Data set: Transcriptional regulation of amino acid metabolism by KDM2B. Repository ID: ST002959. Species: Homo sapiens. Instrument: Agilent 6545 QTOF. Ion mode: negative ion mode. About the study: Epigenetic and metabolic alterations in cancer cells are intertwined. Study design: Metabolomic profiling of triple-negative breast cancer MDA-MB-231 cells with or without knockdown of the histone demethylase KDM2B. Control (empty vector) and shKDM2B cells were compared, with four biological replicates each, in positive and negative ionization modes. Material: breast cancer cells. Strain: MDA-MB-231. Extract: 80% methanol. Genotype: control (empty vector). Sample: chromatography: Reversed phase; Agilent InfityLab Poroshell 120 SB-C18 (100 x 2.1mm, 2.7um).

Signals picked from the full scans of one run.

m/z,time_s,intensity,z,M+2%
541.050,763,6.1e4,-,-
201.149,763,5.4e4,-,-
227.128,763,3.8e4,-,-
272.187,764,7.3e4,-,-
303.182,764,4.8e4,-,-
299.186,764,4.4e4,-,-
597.039,764,3.6e4,-,-
499.004,765,9.3e4,-,-
244.002,765,4.4e4,-,-
419.033,766,2.2e5,-,-
298.993,766,1.3e5,-,-
367.019,766,1.2e5,-,-
331.001,766,8.9e4,-,-
209.154,766,7.7e4,-,-
244.985,766,7.4e4,-,-
297.147,766,6.7e4,-,-
488.999,766,5.7e4,-,-
186.998,766,3.9e4,-,-
327.007,767,8.1e4,-,-
392.004,768,4.8e4,-,-
371.014,769,1.2e5,-,-
493.050,769,7.5e4,-,-
549.001,769,5.3e4,-,-
575.034,769,3.9e4,-,-
369.035,769,1.6e5,-,-
285.171,769,4.8e4,-,-
199.016,770,5.5e4,-,-
287.150,771,3.7e4,-,-
318.068,772,8.4e4,-,-
575.016,772,5.6e4,-,-
498.171,772,3.8e4,-,-
455.014,773,3.1e5,1,-
437.023,773,3.1e5,-,-
408.992,773,2.1e5,-,-
485.360,773,1.9e5,1,-
417.017,773,1.6e5,-,-
479.033,773,1.3e5,-,-
531.010,773,1.0e5,-,-
317.003,773,9.2e4,-,-
459.028,773,8.7e4,-,-
